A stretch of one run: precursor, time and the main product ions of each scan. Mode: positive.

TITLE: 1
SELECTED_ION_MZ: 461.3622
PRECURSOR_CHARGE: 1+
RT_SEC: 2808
Product m/z	int
83.032	12
85.034	34
99.023	31
141.049	49
148.930	16
155.017	29
167.067	14
289.089	51
303.175	24
307.176	100
321.185	76
443.443	11

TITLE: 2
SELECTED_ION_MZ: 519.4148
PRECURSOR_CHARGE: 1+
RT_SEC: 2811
Product m/z	int
201.202	4
363.315	10
407.353	7
419.350	14
431.468	9
433.663	5
443.480	8
460.498	6
461.454	12
463.397	82
475.740	4
477.653	5
481.929	5
483.746	6
487.535	7
501.592	100
502.734	7
510.883	12

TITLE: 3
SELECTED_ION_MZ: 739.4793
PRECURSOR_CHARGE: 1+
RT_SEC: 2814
Product m/z	int
211.070	4
247.287	6
457.491	6
475.423	6
503.463	13
556.776	11
598.734	5
603.720	13
604.768	4
615.789	3
680.567	100
681.522	4
683.711	3
694.644	4
721.696	7

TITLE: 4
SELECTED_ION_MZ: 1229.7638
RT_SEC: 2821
Product m/z	int
539.083	4
555.696	8
586.087	20
613.501	8
678.520	6
723.918	7
725.586	9
846.620	9
861.485	23
879.073	7
938.042	6
938.848	100
988.872	9
1134.499	6
1140.713	4
1193.768	15
1211.133	10
1212.039	12

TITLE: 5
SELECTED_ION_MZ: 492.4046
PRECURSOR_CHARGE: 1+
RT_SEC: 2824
Product m/z	int
109.102	4
149.023	33
236.237	21
252.269	11
254.249	4
264.269	100
270.242	7
282.280	17
474.468	6

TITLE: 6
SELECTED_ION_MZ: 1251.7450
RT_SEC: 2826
Product m/z	int
730.340	3
884.699	28
885.697	100
886.703	33
1046.725	12
1047.765	66
1048.768	29

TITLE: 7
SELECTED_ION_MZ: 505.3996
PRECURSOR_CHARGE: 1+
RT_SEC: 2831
Product m/z	int
130.103	15
199.179	12
241.197	9
249.260	11
266.296	10
291.304	16
293.285	12
296.699	10
321.292	16
401.306	10
417.512	16
447.456	11
460.514	17
463.688	9
469.571	15
487.527	100
488.484	22
496.945	14

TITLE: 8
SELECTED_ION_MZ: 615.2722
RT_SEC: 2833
Product m/z	int
239.237	29
240.178	11
241.205	11
340.064	9
341.126	8
342.048	14
596.735	3
598.196	100
598.827	4

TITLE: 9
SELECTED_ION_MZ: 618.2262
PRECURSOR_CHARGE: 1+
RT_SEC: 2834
Product m/z	int
283.183	11
309.223	9
379.359	8
402.955	10
544.544	23
545.605	11
556.584	15
557.361	8
558.520	19
559.806	20
560.566	22
561.551	11
574.740	8
575.618	14
583.654	23
599.735	100
600.668	97
601.585	37

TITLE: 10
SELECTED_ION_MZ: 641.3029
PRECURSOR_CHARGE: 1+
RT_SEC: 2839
Product m/z	int
199.113	6
227.148	8
262.210	8
283.297	6
353.146	38
354.350	44
355.361	8
495.543	16
517.519	100
529.516	9
538.652	11
556.452	13
580.594	8
583.772	16
585.532	36
596.509	10
623.439	36
624.792	7

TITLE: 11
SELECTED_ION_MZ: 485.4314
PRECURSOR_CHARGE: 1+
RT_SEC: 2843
Product m/z	int
149.058	4
175.146	3
211.867	4
329.171	5
330.175	11
331.179	5
344.190	14
373.192	34
429.255	100
467.868	3

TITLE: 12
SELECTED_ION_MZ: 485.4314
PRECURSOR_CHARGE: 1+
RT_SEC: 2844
Product m/z	int
251.249	5
344.204	11
353.264	5
359.343	9
397.418	4
422.378	4
425.340	5
426.320	10
427.500	11
429.285	100
430.397	18
439.383	6
440.509	8
449.479	5
466.945	12
468.442	25
469.290	4
476.934	8

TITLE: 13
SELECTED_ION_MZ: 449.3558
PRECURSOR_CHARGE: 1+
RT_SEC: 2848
Product m/z	int
85.072	22
86.079	9
99.051	16
100.062	8
141.034	68
142.089	51
143.073	13
148.960	13
150.007	7
151.027	6
289.137	32
290.226	88
291.184	100
307.346	8
308.244	16
309.202	21
430.162	33
431.499	39

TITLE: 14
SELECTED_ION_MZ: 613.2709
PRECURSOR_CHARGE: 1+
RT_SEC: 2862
Product m/z	int
239.179	47
327.403	4
339.992	31
594.338	7
596.097	100

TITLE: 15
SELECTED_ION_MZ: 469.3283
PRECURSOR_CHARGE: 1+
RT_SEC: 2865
Product m/z	int
171.103	7
217.124	8
243.238	4
296.365	5
329.233	71
330.210	6
339.983	4
367.348	5
385.458	5
411.349	11
423.679	4
424.312	8
427.485	5
433.457	8
450.397	18
451.460	100
452.430	80
460.907	4

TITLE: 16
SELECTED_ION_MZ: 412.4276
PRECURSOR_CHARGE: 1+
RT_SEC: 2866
Product m/z	int
123.117	3
171.005	11
189.016	26
301.141	100
326.342	5
352.317	3
393.429	4
394.402	7
412.421	12

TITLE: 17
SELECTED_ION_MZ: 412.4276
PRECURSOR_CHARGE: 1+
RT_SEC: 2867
Product m/z	int
111.038	4
123.061	5
129.935	5
155.087	6
167.152	8
255.296	4
283.241	5
301.252	29
334.345	7
352.366	28
359.422	8
370.354	5
376.432	10
377.370	67
384.422	4
394.401	100
395.368	83
403.781	5

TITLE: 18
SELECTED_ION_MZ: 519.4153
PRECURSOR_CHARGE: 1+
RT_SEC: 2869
Product m/z	int
281.291	6
311.387	3
393.420	9
405.498	4
437.489	6
459.273	4
461.514	5
463.519	10
473.760	7
474.524	7
475.530	6
477.502	6
500.955	17
501.668	100
502.541	5

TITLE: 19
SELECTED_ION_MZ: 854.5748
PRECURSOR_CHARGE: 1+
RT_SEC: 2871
Product m/z	int
184.068	22
255.274	5
501.548	5
541.667	6
669.521	11
713.562	7
738.599	7
741.614	9
767.637	100
768.544	7
769.684	6
776.656	7
795.797	13
796.784	9
810.799	5
818.597	5
836.818	21
837.703	16

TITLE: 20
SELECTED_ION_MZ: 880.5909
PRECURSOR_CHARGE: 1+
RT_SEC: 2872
Product m/z	int
209.063	5
287.000	67
287.982	4
463.394	3
538.708	12
541.277	3
556.646	100
599.523	3
600.445	3
625.491	8
681.702	3
718.678	5
730.387	3
793.669	9
822.797	6
834.927	3
862.787	8
863.785	5

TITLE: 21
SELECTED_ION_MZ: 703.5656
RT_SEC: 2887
Product m/z	int
184.029	100
185.006	23
186.092	9
685.677	14

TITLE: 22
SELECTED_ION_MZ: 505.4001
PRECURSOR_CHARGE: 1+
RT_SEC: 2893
Product m/z	int
123.127	12
203.142	7
251.201	11
281.331	8
296.345	7
353.363	5
355.259	5
375.655	8
393.311	9
415.026	6
445.682	5
447.426	23
448.445	16
449.386	84
487.445	100
488.549	22
496.525	8
497.334	8

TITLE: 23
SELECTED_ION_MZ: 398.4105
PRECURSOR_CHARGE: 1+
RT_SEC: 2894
Product m/z	int
90.957	30
95.085	41
123.914	26
136.877	26
137.974	26
166.967	25
216.156	22
247.784	24
330.991	25
368.389	100
370.401	57
380.391	85

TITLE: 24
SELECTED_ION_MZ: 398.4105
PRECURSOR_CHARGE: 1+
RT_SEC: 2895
Product m/z	int
128.165	6
156.063	9
199.150	14
214.202	14
255.156	7
256.271	9
270.284	9
299.152	48
300.349	22
335.268	7
336.296	13
338.235	13
340.389	7
342.392	12
362.261	26
368.441	34
380.408	100
381.354	80

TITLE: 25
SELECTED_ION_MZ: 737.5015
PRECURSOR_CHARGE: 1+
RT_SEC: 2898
Product m/z	int
132.084	3
184.074	100
185.077	14
186.076	4
205.938	3
262.095	4
552.507	37
553.591	3
596.475	23
639.438	6
700.695	4

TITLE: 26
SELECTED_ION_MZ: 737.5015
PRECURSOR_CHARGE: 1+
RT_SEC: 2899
Product m/z	int
184.084	6
551.615	11
552.624	100
595.615	3
596.603	28

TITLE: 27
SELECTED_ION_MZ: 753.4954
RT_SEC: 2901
Product m/z	int
183.979	100
185.060	9
262.018	8
362.395	11
470.398	9
565.420	10
569.638	9
570.777	8
655.600	12
677.738	15
680.601	14
692.539	12
693.645	39
694.589	27
695.716	19
706.549	32
726.734	11
735.778	19

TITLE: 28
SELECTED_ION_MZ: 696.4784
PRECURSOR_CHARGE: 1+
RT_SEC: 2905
Product m/z	int
584.445	3
639.637	3
640.509	19
648.540	18
678.917	9
679.585	100

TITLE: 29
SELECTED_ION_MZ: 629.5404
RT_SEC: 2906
Product m/z	int
269.240	5
270.307	5
271.234	5
272.274	3
339.325	34
340.341	53
341.330	85
342.333	100
343.346	49
611.573	3

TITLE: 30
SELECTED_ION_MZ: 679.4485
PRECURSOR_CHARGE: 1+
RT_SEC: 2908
Product m/z	int
184.020	39
184.979	7
567.413	24
607.564	4
623.478	100

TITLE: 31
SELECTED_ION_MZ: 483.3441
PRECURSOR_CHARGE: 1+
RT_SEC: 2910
Product m/z	int
171.071	10
240.292	10
273.294	5
329.347	36
330.279	5
343.205	29
399.491	5
420.414	6
423.372	11
425.436	18
427.470	11
432.450	5
440.854	6
447.517	6
448.524	7
465.479	100
466.485	64
475.054	28

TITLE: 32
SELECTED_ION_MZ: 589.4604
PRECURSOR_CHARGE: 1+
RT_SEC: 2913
Product m/z	int
249.251	11
251.243	14
265.287	11
277.227	7
279.318	13
327.322	22
339.378	35
341.377	34
501.707	9
529.581	7
531.528	65
533.509	10
545.558	9
553.673	15
554.744	8
570.907	48
571.673	100
572.602	25

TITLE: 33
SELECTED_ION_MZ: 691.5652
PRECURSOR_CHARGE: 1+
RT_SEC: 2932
Product m/z	int
184.073	100
185.077	29
186.078	12

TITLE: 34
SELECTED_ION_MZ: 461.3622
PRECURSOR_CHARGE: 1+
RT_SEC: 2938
Product m/z	int
85.045	33
99.022	33
113.034	11
141.067	73
148.930	15
155.037	63
287.991	3
289.111	92
303.105	100
307.153	32
321.202	24

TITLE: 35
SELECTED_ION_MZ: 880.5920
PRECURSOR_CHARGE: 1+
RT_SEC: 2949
Product m/z	int
184.188	61
262.153	31
360.089	12
502.595	12
527.610	17
593.607	14
603.600	15
653.083	15
668.702	14
793.713	18
794.755	15
799.947	13
817.713	22
820.391	18
821.699	13
822.703	100
845.781	12
862.812	93

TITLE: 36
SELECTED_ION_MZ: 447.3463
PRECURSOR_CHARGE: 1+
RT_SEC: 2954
Product m/z	int
85.066	21
99.057	17
141.053	77
148.971	12
289.095	100
307.216	34
429.504	7

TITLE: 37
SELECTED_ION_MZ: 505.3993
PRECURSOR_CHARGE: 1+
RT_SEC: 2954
Product m/z	int
225.096	4
267.313	5
309.216	4
361.385	5
406.991	3
433.456	3
435.783	5
445.380	4
447.511	8
449.403	5
469.497	7
486.545	10
487.553	100
488.579	18
490.286	3
497.027	3

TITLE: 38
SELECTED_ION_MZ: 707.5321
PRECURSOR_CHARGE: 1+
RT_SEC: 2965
Product m/z	int
184.074	100
185.077	33
186.078	26
187.081	4

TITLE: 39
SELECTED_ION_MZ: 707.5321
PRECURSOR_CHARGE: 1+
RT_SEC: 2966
Product m/z	int
184.014	100
184.992	37
186.082	28
340.023	3
354.406	94
689.683	3

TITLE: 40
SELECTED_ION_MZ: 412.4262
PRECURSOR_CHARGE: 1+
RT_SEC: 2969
Product m/z	int
300.281	17
301.189	11
324.238	4
394.474	100
395.372	15

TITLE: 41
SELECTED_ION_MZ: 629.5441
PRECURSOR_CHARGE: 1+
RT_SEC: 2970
Product m/z	int
203.157	4
265.261	12
269.188	4
270.195	6
273.253	4
291.273	10
339.369	5
341.275	65
342.303	100
343.330	45
347.245	15
555.642	6
611.679	7

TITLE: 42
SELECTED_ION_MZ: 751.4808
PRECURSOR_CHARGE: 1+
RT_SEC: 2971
Product m/z	int
146.982	10
184.073	43
185.077	5
647.422	100

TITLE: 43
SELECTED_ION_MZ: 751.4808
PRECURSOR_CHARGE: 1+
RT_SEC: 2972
Product m/z	int
184.009	10
392.413	4
393.383	5
552.664	5
566.568	15
567.578	3
568.593	9
610.574	48
647.508	40
653.570	3
691.586	10
692.603	42
693.541	8
705.024	18
705.654	100
733.616	3

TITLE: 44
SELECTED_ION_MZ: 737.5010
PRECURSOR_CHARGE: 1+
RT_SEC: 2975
Product m/z	int
184.074	29
185.077	4
299.143	7
317.154	3
327.175	13
345.185	5
473.173	3
552.508	3
605.375	4
639.440	100
661.437	5

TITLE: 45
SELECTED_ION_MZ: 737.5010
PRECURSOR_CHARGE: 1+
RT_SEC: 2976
Product m/z	int
183.985	8
551.586	4
552.593	41
639.546	100
679.537	18

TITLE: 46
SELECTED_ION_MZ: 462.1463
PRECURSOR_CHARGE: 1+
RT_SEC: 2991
Product m/z	int
149.045	28
150.044	7
167.055	4
223.063	4
224.064	3
225.043	7
226.043	5
341.017	32
342.018	96
359.028	37
360.029	100
430.089	31
434.332	4

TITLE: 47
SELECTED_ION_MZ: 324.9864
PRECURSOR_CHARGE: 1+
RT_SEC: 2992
Product m/z	int
85.028	4
125.152	23
149.067	11
169.117	16
179.198	47
225.249	10
229.216	7
253.255	8
265.279	29
267.128	21
268.194	7
269.210	41
271.264	10
280.286	5
281.867	10
288.296	31
289.165	15
307.340	100

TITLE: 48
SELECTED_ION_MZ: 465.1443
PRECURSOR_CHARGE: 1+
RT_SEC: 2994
Product m/z	int
123.116	5
149.045	23
150.044	9
151.042	10
225.058	6
234.004	4
294.902	3
342.018	23
343.015	46
344.015	96
358.063	4
359.022	7
360.028	23
361.026	42
362.027	100
432.087	42
441.982	3
444.449	3

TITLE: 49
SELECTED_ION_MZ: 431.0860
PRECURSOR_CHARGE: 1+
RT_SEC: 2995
Product m/z	int
341.051	24
342.070	35
343.057	100
359.009	6
360.073	11
361.054	31

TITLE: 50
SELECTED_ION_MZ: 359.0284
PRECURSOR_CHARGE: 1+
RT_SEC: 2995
Product m/z	int
114.990	77
123.117	100
247.832	70
283.879	81
326.961	87

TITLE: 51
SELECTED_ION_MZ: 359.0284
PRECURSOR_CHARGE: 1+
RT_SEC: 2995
Product m/z	int
110.015	7
135.174	6
145.181	5
149.123	10
150.953	7
158.077	11
177.131	35
191.229	45
231.265	14
233.268	5
279.128	7
298.170	9
299.356	6
317.271	10
323.238	12
330.287	7
341.364	100
342.166	15

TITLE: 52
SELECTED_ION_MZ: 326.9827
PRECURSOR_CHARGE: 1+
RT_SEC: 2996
Product m/z	int
310.963	1
311.960	1
326.985	100

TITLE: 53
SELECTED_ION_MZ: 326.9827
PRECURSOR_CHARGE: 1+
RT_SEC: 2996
Product m/z	int
85.048	4
105.121	6
123.084	3
161.061	3
177.189	10
207.190	6
232.176	5
235.180	4
239.196	8
250.241	4
251.094	100
261.186	5
295.331	5
299.340	11
309.280	35
310.351	12

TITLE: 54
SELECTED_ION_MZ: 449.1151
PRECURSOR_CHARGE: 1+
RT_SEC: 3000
Product m/z	int
149.045	34
150.044	7
151.041	36
167.055	4
169.053	5
225.060	6
227.041	10
303.782	4
324.967	7
326.989	5
328.982	10
343.016	40
344.017	30
345.014	91
361.026	37
362.027	31
363.024	100
406.851	4

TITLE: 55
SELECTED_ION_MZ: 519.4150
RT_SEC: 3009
Product m/z	int
151.181	6
200.176	4
259.178	4
381.937	7
431.449	4
441.335	6
443.539	7
446.413	7
459.496	6
461.460	14
463.566	4
473.506	14
474.528	7
483.672	11
487.527	9
500.679	5
501.654	100
502.690	21

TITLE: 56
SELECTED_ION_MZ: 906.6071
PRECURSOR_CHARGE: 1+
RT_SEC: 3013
Product m/z	int
227.165	15
429.207	34
495.354	16
501.340	21
520.705	15
597.666	18
603.568	18
612.687	16
629.760	36
646.841	26
652.243	23
704.774	31
705.705	47
819.860	16
846.617	46
862.727	33
878.841	32
888.682	100

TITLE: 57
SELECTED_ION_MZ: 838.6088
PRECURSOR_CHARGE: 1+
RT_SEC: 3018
Product m/z	int
95.085	5
119.086	5
121.101	4
125.000	3
147.116	3
184.073	100
341.309	4
653.548	52
655.371	12

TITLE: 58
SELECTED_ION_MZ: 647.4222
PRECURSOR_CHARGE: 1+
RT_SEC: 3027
Product m/z	int
479.235	6
535.298	55
591.361	100
647.423	87

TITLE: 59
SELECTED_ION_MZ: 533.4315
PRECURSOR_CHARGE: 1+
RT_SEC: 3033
Product m/z	int
123.098	4
165.158	4
347.235	15
383.843	4
393.294	5
425.440	4
457.423	6
459.420	7
475.556	18
476.803	7
477.509	14
487.533	7
501.694	6
505.035	4
515.011	18
515.626	100
516.510	30
525.483	9

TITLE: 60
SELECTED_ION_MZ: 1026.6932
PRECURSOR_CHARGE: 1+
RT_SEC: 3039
Product m/z	int
522.648	27
540.632	100
702.697	16
864.687	21
1008.939	4

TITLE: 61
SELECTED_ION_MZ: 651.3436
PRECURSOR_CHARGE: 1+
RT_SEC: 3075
Product m/z	int
277.280	10
295.290	99
322.017	51
632.998	4
634.288	100

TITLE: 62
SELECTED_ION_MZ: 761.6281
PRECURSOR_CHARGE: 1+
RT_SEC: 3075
Product m/z	int
184.010	100
185.023	16
576.634	11
620.619	6
703.695	5
718.577	7

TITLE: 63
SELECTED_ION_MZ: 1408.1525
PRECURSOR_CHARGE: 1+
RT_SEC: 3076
Product m/z	int
686.676	3
703.764	84
704.648	100
705.599	21
718.695	4
886.782	47
887.712	67
888.671	17

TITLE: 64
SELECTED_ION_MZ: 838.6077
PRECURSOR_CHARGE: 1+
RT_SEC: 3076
Product m/z	int
95.085	6
119.086	4
120.966	4
131.086	4
133.101	4
184.073	100
201.164	3
236.029	31
341.305	9
387.290	4
603.530	4
625.513	3
653.549	67

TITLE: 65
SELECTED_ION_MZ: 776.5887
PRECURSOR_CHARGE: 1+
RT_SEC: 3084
Product m/z	int
183.977	5
591.635	100
635.579	15
718.639	12

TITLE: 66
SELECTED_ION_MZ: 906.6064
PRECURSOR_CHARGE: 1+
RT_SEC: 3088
Product m/z	int
358.202	15
451.551	9
561.714	15
627.809	18
629.771	28
644.862	9
661.642	22
666.555	10
703.685	9
790.066	9
812.704	9
846.810	19
847.538	16
848.824	50
860.727	11
870.958	14
888.878	100
889.774	33

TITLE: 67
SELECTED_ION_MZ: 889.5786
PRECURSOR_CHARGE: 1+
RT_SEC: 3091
Product m/z	int
105.849	5
136.160	6
157.960	6
181.043	6
184.073	100
185.077	13
252.178	6
283.019	31
284.026	7
340.936	5
341.303	11
447.837	6
495.878	6
506.531	6
528.714	5
690.241	6
787.060	6
877.093	6

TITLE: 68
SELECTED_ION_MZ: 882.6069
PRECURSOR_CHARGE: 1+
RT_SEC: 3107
Product m/z	int
184.051	100
391.439	13
502.552	16
602.545	13
680.562	11
699.737	16
704.707	11
728.593	12
751.548	18
770.814	15
807.113	20
807.864	37
822.673	34
823.777	18
824.829	14
846.928	12
864.365	39
864.973	11

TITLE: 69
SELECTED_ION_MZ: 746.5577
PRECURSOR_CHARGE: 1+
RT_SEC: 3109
Product m/z	int
184.010	100
184.975	24
186.017	9
339.300	5
362.251	23
385.377	12
728.723	7

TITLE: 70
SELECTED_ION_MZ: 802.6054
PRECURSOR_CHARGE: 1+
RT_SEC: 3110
Product m/z	int
184.017	13
603.665	19
617.621	100
618.236	4
619.575	17
620.559	4
742.768	6
743.586	74
744.622	100
784.775	4

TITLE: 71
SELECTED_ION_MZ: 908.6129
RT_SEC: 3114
Product m/z	int
287.140	33
340.361	100
385.381	10
388.219	13
389.105	9
429.114	14
430.086	10
667.787	9
722.798	25
725.630	10
777.842	39
789.804	9
813.409	14
832.706	23
849.715	17
850.726	49
890.915	17
891.878	13

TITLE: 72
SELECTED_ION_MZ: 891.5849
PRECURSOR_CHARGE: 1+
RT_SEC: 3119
Product m/z	int
407.244	6
502.673	6
566.444	8
609.591	7
627.638	10
630.632	26
631.658	41
640.383	6
705.684	15
706.734	100
746.675	10
760.694	43
816.094	7
820.010	6
821.491	7
833.694	33
873.638	29
874.887	9

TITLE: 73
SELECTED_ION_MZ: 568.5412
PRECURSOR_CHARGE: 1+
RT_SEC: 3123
Product m/z	int
429.071	6
436.882	6
452.537	6
463.438	6
491.542	9
492.557	25
494.431	7
499.419	6
508.384	6
509.342	6
510.487	100
511.617	6
512.484	15
523.522	27
549.692	16
550.619	51
551.560	70
559.612	7

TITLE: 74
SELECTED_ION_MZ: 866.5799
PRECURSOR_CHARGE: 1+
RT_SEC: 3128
Product m/z	int
184.024	14
294.345	6
476.396	6
490.396	9
504.461	6
541.867	6
544.497	17
606.638	22
612.500	6
679.727	7
680.804	15
681.699	100
730.842	14
806.619	26
807.627	18
808.693	40
830.820	7
848.771	23

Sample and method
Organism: Homo sapiens
Instrument: LTQ Orbitrap Velos
Time: 48 h
Method: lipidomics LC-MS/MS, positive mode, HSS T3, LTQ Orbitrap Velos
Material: primary lung fibroblasts
Treatment: mock infection (no virus)
Title: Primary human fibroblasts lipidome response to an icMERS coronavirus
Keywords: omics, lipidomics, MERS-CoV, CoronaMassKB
